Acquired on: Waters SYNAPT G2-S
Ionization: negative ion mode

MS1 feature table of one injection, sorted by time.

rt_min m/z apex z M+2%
3.50 192.9288 3.4e2 - -
3.50 132.8678 2.6e2 - -
3.50 316.9493 2.5e2 - -
3.50 161.8935 2.2e2 - -
3.50 245.8650 1.8e2 - -
3.52 375.8777 3.0e2 - -
3.52 446.9054 2.4e2 - -
3.52 574.7647 2.0e2 - -
3.54 352.8504 6.2e2 - -
3.54 350.8560 1.6e2 - -
3.57 196.9204 3.3e2 - -
3.57 287.8884 2.7e2 - -
3.57 411.7924 1.6e2 - -
3.59 341.0887 4.7e2 - -
3.59 349.8541 3.2e2 - -
3.59 392.8514 3.2e2 - -
3.59 506.7736 2.2e2 - -
3.61 166.9099 3.8e2 - -
3.61 329.8731 3.3e2 - -
3.63 409.0061 3.0e2 - -
3.68 179.0345 6.4e2 - -
3.70 261.8520 4.9e2 - -
3.70 365.8867 3.5e2 - -
3.70 355.0677 3.0e2 - -
3.70 285.9086 2.8e2 - -
3.70 164.9268 2.7e2 - -
3.70 527.0084 2.6e2 - -
3.70 272.8822 2.4e2 - -
3.72 240.9126 6.6e2 - -
3.72 311.8337 4.0e2 - -
3.72 397.8588 3.7e2 - -
3.72 240.9024 3.4e2 - -
3.74 385.8725 4.3e2 - -
3.74 278.8524 3.0e2 - -
3.74 156.8942 2.6e2 - -
3.76 335.8910 4.7e2 - -
3.76 262.8589 4.6e2 - -
3.76 425.1679 4.0e2 - -
3.76 385.0765 3.7e2 - -
3.76 114.9338 2.4e2 - -
